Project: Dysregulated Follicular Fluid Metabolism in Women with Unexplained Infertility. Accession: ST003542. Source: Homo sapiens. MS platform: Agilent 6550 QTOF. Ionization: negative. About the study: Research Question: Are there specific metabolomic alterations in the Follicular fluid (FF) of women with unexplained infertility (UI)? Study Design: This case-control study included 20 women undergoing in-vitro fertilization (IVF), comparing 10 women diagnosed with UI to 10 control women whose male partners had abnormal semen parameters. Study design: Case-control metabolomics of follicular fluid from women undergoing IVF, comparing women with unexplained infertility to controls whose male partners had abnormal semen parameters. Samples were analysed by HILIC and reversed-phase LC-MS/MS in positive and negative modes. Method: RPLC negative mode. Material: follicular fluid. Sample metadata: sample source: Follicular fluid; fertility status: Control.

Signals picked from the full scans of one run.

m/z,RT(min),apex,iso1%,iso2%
552.2963,16.95,2.1e3,-,-
636.2497,16.95,2.0e3,-,-
466.2879,16.95,1.9e3,-,-
102.9528,16.95,1.8e3,-,-
168.8674,16.95,1.7e3,-,-
642.1868,16.95,1.7e3,-,-
170.8292,16.95,1.7e3,-,-
281.2417,16.95,1.6e3,-,-
562.3188,16.95,1.6e3,-,-
267.8450,16.95,1.4e3,-,-
598.2781,17.02,4.6e3,-,-
177.8398,17.02,4.3e3,-,-
189.8644,17.02,2.6e3,-,-
646.2064,17.02,2.4e3,-,-
640.1917,17.02,1.9e3,-,-
502.2635,17.02,1.9e3,-,-
674.2276,17.02,1.5e3,-,-
514.2978,17.02,1.4e3,-,-
181.8337,17.02,1.4e3,-,-
168.8311,17.02,1.4e3,-,-
672.2099,17.02,1.3e3,-,-
159.8731,17.02,1.2e3,-,-
700.1469,17.02,1.0e3,-,-
202.7974,17.02,8.6e2,-,-
237.0857,17.07,2.4e3,-,-
648.2047,17.07,2.4e3,-,-
183.8748,17.07,1.4e3,-,-
149.8942,17.07,1.1e3,-,-
203.8361,17.07,8.9e2,-,-
229.0036,17.07,7.0e2,-,-
132.8643,17.12,1.8e3,-,-
203.7937,17.17,2.6e3,-,-
154.9231,17.17,1.3e3,-,-
162.0151,17.17,1.0e3,-,-
230.9989,17.17,7.4e2,-,-
126.8777,17.17,6.8e2,-,-
256.7596,17.17,6.3e2,-,-
169.8302,17.22,4.4e2,-,-
120.9867,17.22,4.3e2,-,-
184.9991,17.24,5.9e2,-,-
126.9990,17.24,5.7e2,-,-
179.8369,17.28,3.6e3,-,-
262.8504,17.28,1.0e3,-,-
301.8191,17.28,8.9e2,-,-
178.8325,17.28,6.6e2,-,-
204.8210,17.28,5.7e2,-,-
266.7954,17.28,5.0e2,-,-
303.8171,17.28,4.0e2,-,-
169.0832,17.28,3.3e2,-,-
265.8445,17.32,3.2e3,-,-
148.9790,17.32,1.6e3,-,-
138.9177,17.32,1.1e3,-,-
165.9916,17.32,9.8e2,-,-
136.8591,17.32,9.5e2,-,-
124.8872,17.32,9.3e2,-,-
222.9815,17.32,8.9e2,-,-
254.7614,17.32,4.2e2,-,-
175.9786,17.32,4.0e2,-,-
158.9154,17.34,2.6e3,-,-
146.9817,17.34,1.4e3,-,-
264.8479,17.34,1.3e3,-,-
166.9467,17.34,1.3e3,-,-
208.9983,17.34,8.3e2,-,-
211.9957,17.34,5.9e2,-,-
193.9873,17.34,5.5e2,-,-
124.9550,17.34,4.9e2,-,-
175.8387,17.34,4.1e2,-,-
165.9494,17.34,3.4e2,-,-
150.9758,17.38,4.3e3,-,-
122.9805,17.38,1.8e3,-,-
166.9882,17.38,1.8e3,-,-
176.9739,17.38,1.7e3,-,-
244.9678,17.38,1.0e3,-,-
212.9510,17.38,1.0e3,-,-
299.8225,17.38,9.3e2,-,-
165.8340,17.38,8.8e2,-,-
134.9853,17.38,8.4e2,-,-
191.9901,17.38,7.7e2,-,-
183.9600,17.38,4.6e2,-,-
226.8442,17.38,4.0e2,-,-
237.9954,17.38,3.1e2,-,-
110.9822,17.38,3.1e2,-,-
144.0621,17.38,2.7e2,-,-
178.9724,17.40,4.0e3,-,-
196.9386,17.40,1.4e3,-,-
246.9622,17.40,1.3e3,-,-
190.8868,17.40,8.2e2,-,-
226.9532,17.40,7.6e2,-,-
167.9893,17.40,5.8e2,-,-
147.9830,17.40,5.5e2,-,-
204.9205,17.40,5.2e2,-,-
137.0217,17.40,5.1e2,-,-
214.8513,17.40,4.5e2,-,-
256.8708,17.40,2.7e2,-,-
152.9741,17.41,4.8e3,-,-
140.9477,17.41,3.6e3,-,-
207.8312,17.41,2.8e3,-,-
122.8903,17.41,2.1e3,-,-
118.0259,17.41,1.2e3,-,-
166.9446,17.41,1.1e3,-,-
